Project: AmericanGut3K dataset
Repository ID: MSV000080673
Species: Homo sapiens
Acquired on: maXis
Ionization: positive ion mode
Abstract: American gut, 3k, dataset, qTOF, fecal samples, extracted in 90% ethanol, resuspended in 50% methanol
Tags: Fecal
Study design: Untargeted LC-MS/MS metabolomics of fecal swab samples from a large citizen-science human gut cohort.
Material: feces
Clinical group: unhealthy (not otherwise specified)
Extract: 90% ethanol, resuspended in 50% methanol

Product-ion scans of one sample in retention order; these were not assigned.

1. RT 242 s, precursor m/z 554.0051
质荷比          相对强度
-------------------------
80.0530      1324
87.0431      2161
89.0584      10000
90.0605      510
102.0671     1488
111.0456     503
111.0732     516
124.0784     1243
131.0674     985
133.0851     8906
134.0872     958
144.0750     544
146.0950     1508
155.1010     1624
166.0897     2296
177.1129     5815
188.1038     951
199.1255     3044
210.1168     1161
219.1236     550
221.1381     2249
232.1290     1631
243.1503     1080
254.1440     618
265.1639     1664
298.1685     1012
309.1922     530
550.3138     577

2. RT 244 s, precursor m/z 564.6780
质荷比          相对强度
-------------------------
80.0532      1351
86.0986      685
87.0425      2095
89.0587      10000
102.0676     2549
111.0402     540
117.0905     531
120.0828     502
124.0787     1776
133.0854     7827
146.0932     1322
154.0302     492
155.0987     2374
168.1065     1110
175.0981     975
177.1126     7104
179.1228     656
188.1039     1302
190.1209     569
199.1285     1139
221.1359     3860
243.1524     1255
265.1597     521
287.1780     685
315.1986     753
353.2160     560
413.6701     531
545.2214     540

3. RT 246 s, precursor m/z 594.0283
质荷比          相对强度
-------------------------
80.0538      1030
87.0427      1476
89.0588      10000
102.0663     1976
111.0714     508
124.0796     1929
126.0893     556
131.0680     590
133.0855     9761
134.0871     1140
144.0775     810
146.0937     1332
155.0986     1531
168.1088     700
175.1520     542
177.1111     7349
188.1067     501
199.1258     1400
210.1168     625
212.1329     768
221.1392     3582
222.1402     576
243.1528     1353
254.1372     721
265.1615     1442
345.1814     844
470.2662     844
585.3731     542

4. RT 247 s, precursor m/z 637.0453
质荷比          相对强度
-------------------------
80.0523      741
87.0427      1691
89.0588      7646
102.0671     877
111.0427     1002
122.0642     840
124.0795     1075
131.0719     642
133.0851     10000
134.0872     517
135.0971     548
144.0779     762
155.0993     1242
175.0939     663
177.1126     5254
188.1006     511
199.1260     2172
210.1172     830
221.1382     2542
222.1408     616
232.1338     584
243.1508     809
265.1657     1523
287.1797     522
309.1928     913
633.3969     668
635.0562     642
635.3810     511

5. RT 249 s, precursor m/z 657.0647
质荷比          相对强度
-------------------------
87.0434      471
89.0594      5269
102.0674     747
124.0803     776
133.0845     10000
144.0763     1124
155.0992     923
166.0898     823
175.0939     723
177.1122     5376
178.1163     706
188.1031     906
199.1239     1012
210.1168     1024
221.1393     2605
243.1520     853
265.1665     1265
295.6956     571
309.1888     571
569.3101     676
643.7310     588
649.4159     524
650.0801     794
651.0629     576
651.3920     1288
655.0801     529
655.4283     712
657.0665     1870

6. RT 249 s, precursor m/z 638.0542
质荷比          相对强度
-------------------------
80.0539      1248
87.0431      1454
89.0579      6797
91.0765      460
102.0676     2683
111.0432     522
117.0893     497
124.0832     876
131.0696     1056
133.0852     10000
134.0871     615
146.0928     1591
155.0709     907
155.1001     1565
164.1008     435
168.1067     1075
175.0975     1224
177.1107     7222
199.1265     1720
221.1391     3584
243.1520     1714
265.1644     1652
274.1788     776
309.1929     522
629.3894     590
634.7366     540
635.0732     727
636.3899     770

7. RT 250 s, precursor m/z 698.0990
质荷比          相对强度
-------------------------
83.0488      895
87.0427      1726
89.0585      8354
102.0660     1122
111.0432     1832
122.0652     1094
133.0849     10000
144.0773     1343
155.0697     1626
155.0988     1953
166.0891     938
177.1109     5044
188.1047     795
199.1253     2634
221.1398     2316
243.1156     945
243.1516     1101
265.1651     838
415.2586     803
569.3156     789
613.3450     817
692.1002     2571
692.4172     973
692.7548     1143
693.0953     1158
694.0778     795
694.4075     867
698.1000     2195

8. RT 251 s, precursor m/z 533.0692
质荷比          相对强度
-------------------------
80.0538      1087
87.0425      1410
89.0591      7988
102.0660     2698
111.0438     798
117.0897     553
122.0647     562
124.0801     1786
131.0688     708
133.0851     10000
134.0869     776
144.0780     1201
146.0925     1530
155.0990     2646
166.0901     1598
168.1077     768
175.0963     723
177.1110     4949
188.1029     1392
199.0959     481
199.1258     2217
210.1160     923
219.1210     630
221.1393     2839
232.1292     1144
243.1515     786
254.1413     773
265.1661     869

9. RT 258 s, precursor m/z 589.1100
质荷比          相对强度
-------------------------
80.0542      1407
87.0427      2086
89.0586      8530
102.0665     3342
111.0426     551
113.0620     568
124.0814     3274
131.0673     811
133.0852     10000
134.0855     435
144.0713     469
146.0935     1675
155.0985     3452
159.1002     510
166.0894     1344
168.1064     1118
175.0933     632
177.1110     5630
178.1183     875
190.1206     516
199.1245     1791
210.1212     823
221.1375     3054
230.1434     435
243.1530     1193
252.1656     423
265.1632     1466
298.1726     585

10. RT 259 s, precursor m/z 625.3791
质荷比          相对强度
-------------------------
80.0536      240
87.0431      247
89.0586      1261
124.0800     273
133.0853     1544
146.0930     211
155.0978     599
175.0971     217
177.1112     1134
199.1230     465
221.1380     549
243.1556     255
243.9404     236
245.9363     443
247.9313     261
267.9398     269
269.9373     246
289.9440     228
351.9582     251
393.9716     331
413.9773     252
455.9868     258
475.9895     276
477.9898     281
540.0065     725
558.0128     405
622.0285     10000
623.0335     2830

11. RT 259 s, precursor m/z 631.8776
质荷比          相对强度
-------------------------
80.0548      1146
87.0426      2030
89.0589      8140
90.0602      429
102.0663     1349
117.0891     972
124.0800     2673
131.0692     764
133.0855     10000
134.0882     564
144.0782     941
146.0941     673
155.0995     2485
166.0898     1107
175.0962     434
177.1119     4573
188.1052     551
199.1255     1970
210.1211     464
221.1388     2798
232.1293     1163
243.1501     1853
254.1435     634
265.1617     1198
287.1732     490
309.1904     759
353.2127     521
397.2501     434

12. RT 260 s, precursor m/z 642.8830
质荷比          相对强度
-------------------------
80.0545      1373
87.0424      2722
89.0591      8740
102.0664     1057
111.0421     651
113.0576     770
117.0904     1332
124.0806     2179
131.0685     764
133.0849     10000
134.0888     687
144.0783     1063
146.0941     1576
155.0987     2340
166.0894     938
168.1087     1206
177.1114     7339
188.1051     1737
199.1253     2214
210.1120     645
219.1173     1242
221.1383     3044
232.1295     925
243.1503     1385
254.1491     1039
265.1664     639
353.2144     806
371.2336     639

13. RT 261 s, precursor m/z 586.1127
质荷比          相对强度
-------------------------
80.0539      2610
87.0417      1350
89.0579      10000
102.0670     2240
113.0576     780
117.0880     860
124.0807     2759
131.0694     1100
133.0845     7139
144.0772     1379
146.0945     1000
155.0997     1890
164.1105     650
166.0885     920
177.1118     8481
178.1151     790
188.1040     1100
199.1240     4089
200.1296     620
210.1159     980
221.1364     1780
232.1312     1440
243.1518     1960
265.1652     1390
271.1716     650
274.1678     610
576.2372     550
583.3618     780

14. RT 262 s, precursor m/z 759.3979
质荷比          相对强度
-------------------------
89.0579      825
124.0798     752
133.0850     1636
177.1130     1650
210.1270     1827
221.1396     855
252.1370     1710
270.1492     5757
271.1554     1127
280.1332     6313
303.1693     7583
304.1733     2314
335.2123     1031
342.1348     1113
345.1794     3008
346.1844     973
395.2344     10000
396.2356     928
405.2189     3125
406.2212     752
467.2203     1909
468.2196     1592
470.2647     2019
572.3056     995
595.3470     3870
596.3551     1732
757.3774     951
759.3964     5908

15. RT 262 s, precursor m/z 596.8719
质荷比          相对强度
-------------------------
80.0536      1763
87.0427      1597
89.0582      9717
90.0615      1763
102.0676     2269
111.0717     759
113.0592     711
124.0806     3047
133.0852     10000
146.0938     1489
155.0987     1665
177.1113     8364
188.1030     759
190.1194     1071
199.1265     3943
210.1162     759
219.1245     798
221.1376     2269
243.1460     1655
254.1428     1052
265.1664     730
283.1645     769
295.6901     740
298.6739     759
345.1813     682
579.3266     604
594.3900     808
595.3497     1519

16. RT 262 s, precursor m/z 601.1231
质荷比          相对强度
-------------------------
87.0418      1038
89.0583      10000
102.0668     2117
109.1177     606
117.0918     678
124.0799     3586
133.0860     9927
146.0919     1377
155.0958     2097
166.0908     730
168.1035     1418
175.0993     1100
177.1120     5415
178.1100     1295
188.1027     1552
190.1184     688
199.1252     1758
212.1286     658
221.1376     3967
232.1271     617
243.1501     771
263.1472     637
265.1643     1902
279.8309     596
283.1753     812
397.2415     792
448.1790     606
569.3188     658

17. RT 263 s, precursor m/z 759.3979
质荷比          相对强度
-------------------------
89.0598      1689
133.0856     3784
166.0846     856
177.1152     1498
210.1253     3706
252.1371     2050
265.1629     1362
268.1317     1036
270.1481     6069
280.1329     8379
281.1359     2399
293.1903     1272
302.1672     991
303.1710     10000
304.1748     1340
342.1348     2332
345.1800     3706
395.2331     9795
396.2396     2263
405.2152     3728
447.2336     969
467.2179     1058
468.2218     1216
470.2643     2690
471.2700     1735
595.3522     4897
596.3515     2952
759.3969     4167

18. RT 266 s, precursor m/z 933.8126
质荷比          相对强度
-------------------------
87.0445      2184
89.0605      8311
113.0577     1241
124.0773     1613
131.0653     1042
133.0849     10000
150.0555     1017
177.1112     9082
217.1059     869
221.1360     2456
231.1054     869
256.1725     918
259.0842     894
318.0978     968
371.2411     869
481.2510     1017
485.2937     918
527.2752     992
565.3488     943
613.3451     918
633.2821     869
684.9373     918
723.4339     1241
747.2406     1141
894.3408     992
899.5139     1141
930.0533     1216
931.5571     1067

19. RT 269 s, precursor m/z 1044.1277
质荷比          相对强度
-------------------------
87.0451      1328
89.0593      8452
133.0855     10000
155.0993     1388
175.0925     1288
177.1107     5913
181.0831     825
221.1333     925
222.1471     845
247.1549     845
265.1621     925
384.2353     1006
423.1742     1086
723.4433     865
825.7788     1086
881.2962     885
1009.5862    1187
1032.3500    865
1036.4076    986
1039.8831    865
1040.1437    1489
1040.3615    1127
1040.6047    1167
1040.8872    1368
1041.1160    2434
1041.3372    825
1041.8612    2294
1042.6261    986

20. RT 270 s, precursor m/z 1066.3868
质荷比          相对强度
-------------------------
89.0583      6748
125.1367     807
131.0699     3896
133.0855     10000
166.0695     927
175.0968     1472
177.1146     4490
221.1431     3635
266.1692     1069
287.1777     807
309.1866     1116
327.2018     998
472.2966     1188
500.2001     831
576.9232     807
605.2226     998
609.2736     831
648.7215     855
878.9291     831
977.6419     831
1053.5953    1567
1054.6007    927
1062.6249    2683
1062.8970    974
1063.3558    1378
1063.8949    1306
1064.3575    1378
1066.3783    1283

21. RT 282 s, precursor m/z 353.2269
质荷比          相对强度
-------------------------
87.0433      720
111.0441     771
117.0876     668
125.0308     848
131.0871     668
137.1312     1311
147.1162     643
149.1356     745
155.1001     1080
157.1024     977
165.0683     643
176.1339     823
207.1097     771
210.8889     848
220.1385     1054
223.1260     951
237.1561     900
265.1772     643
270.1055     951
279.1429     720
310.2278     745
317.2192     668
319.1391     745
325.1946     694
335.2226     1182
349.0138     1054
351.2220     694
353.2285     10000

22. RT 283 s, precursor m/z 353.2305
质荷比          相对强度
-------------------------
130.0503     578
147.0717     771
148.1118     554
170.1364     578
174.0951     699
185.1374     771
189.1645     723
203.1409     795
203.1689     795
207.1369     674
227.1770     530
236.9117     602
267.2149     530
272.1110     554
277.1521     819
286.1053     602
292.2267     554
301.2132     651
308.2275     602
310.2273     530
317.2060     844
329.1937     554
335.2146     1591
341.9826     892
342.2407     699
349.1104     674
351.2126     771
353.2276     10000

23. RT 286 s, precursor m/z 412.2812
质荷比          相对强度
-------------------------
95.0858      1471
121.1021     1123
126.0115     802
163.1069     829
176.1443     829
177.1142     749
183.1181     1177
185.1379     936
188.0083     802
215.1055     909
224.0653     1203
224.1277     749
225.1916     963
234.1333     1042
244.1975     829
251.1870     775
255.2100     1525
308.1295     775
309.1474     802
335.1917     1230
365.1656     1016
388.2479     963
391.1625     989
397.2813     883
402.6858     1069
406.6607     936
410.0094     802
412.2819     10000

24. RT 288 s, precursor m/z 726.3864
质荷比          相对强度
-------------------------
133.0861     291
150.0901     326
177.1086     218
211.1207     185
309.1227     728
342.1574     366
343.1664     1147
344.1720     760
345.1762     187
414.1840     208
416.1942     651
417.1979     210
468.2472     177
476.2197     281
541.2849     867
542.2870     293
583.2921     331
584.2894     343
599.2853     1114
600.2921     404
601.2996     1177
602.3104     350
603.3026     232
666.3605     296
667.3652     222
708.3668     251
724.3641     1059
726.3853     10000

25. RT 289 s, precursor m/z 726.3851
质荷比          相对强度
-------------------------
89.0579      1487
124.0804     688
133.0848     1203
223.1186     576
240.2356     576
309.1267     1031
314.1684     829
326.1558     617
343.1648     2700
343.2951     890
344.1718     1790
365.2819     1345
415.1834     566
416.1953     1971
476.2110     880
496.2486     637
541.2756     2932
542.2878     1092
581.2850     779
583.2858     1617
599.2827     2871
600.2899     981
601.2986     2800
602.3097     728
666.3689     1244
708.3820     738
724.3724     2032
726.3858     10000

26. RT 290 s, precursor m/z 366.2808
质荷比          相对强度
-------------------------
90.9785      394
123.1122     366
126.0526     5719
127.0525     732
150.0905     366
174.1249     366
180.9937     634
187.0784     366
187.1511     493
209.1331     366
218.1123     394
229.1377     380
240.2325     3746
241.2398     944
252.1580     366
262.2141     3815
263.2145     493
267.1261     380
280.2557     436
299.1916     577
304.1531     394
307.2726     10000
308.2807     1929
322.2896     465
360.8150     493
363.2475     408
364.2268     563
366.2801     8534

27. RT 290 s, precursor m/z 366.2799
质荷比          相对强度
-------------------------
98.1309      416
114.0947     477
115.0490     539
123.0659     723
126.0509     4216
127.0649     846
136.0722     708
163.1284     539
206.1511     431
240.2316     7219
241.2374     1415
242.2417     477
243.0100     493
257.1546     462
262.2134     6787
263.2157     1631
264.2253     785
270.7534     770
273.1243     416
275.1203     431
295.2003     446
307.2712     9200
308.2731     1415
313.2171     539
334.2236     585
338.2245     416
346.2839     554
366.2819     10000

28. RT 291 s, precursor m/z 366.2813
质荷比          相对强度
-------------------------
85.1077      379
126.0512     4027
132.0080     467
135.0970     442
137.0848     354
158.0310     518
186.9316     392
191.1662     379
195.9615     379
196.0764     392
197.1366     354
239.0653     328
239.1095     341
240.2332     4888
241.2380     2298
253.1621     341
262.1748     366
262.2140     5039
263.2206     834
307.2738     10000
308.2752     1617
312.1392     480
349.1786     455
351.1294     354
364.2081     379
364.2894     518
364.7528     328
366.2810     8840

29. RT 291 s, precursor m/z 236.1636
质荷比          相对强度
-------------------------
86.0944      1007
110.0578     2500
119.0894     833
120.0843     1215
149.0383     1284
149.0840     729
194.0970     729
211.0560     1042
236.1618     10000

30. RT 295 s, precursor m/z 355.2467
质荷比          相对强度
-------------------------
97.0989      237
126.0928     222
129.0748     214
135.1173     191
145.0867     291
146.1031     207
149.1226     191
163.1441     299
165.1256     245
173.1341     352
189.0883     245
190.1265     299
195.1337     230
217.0392     237
217.1994     375
225.1660     306
229.0974     207
243.1330     352
274.1897     214
320.2921     291
321.1980     230
329.2267     260
337.2716     222
338.2386     299
339.2614     283
343.1991     245
353.2682     222
355.2448     10000
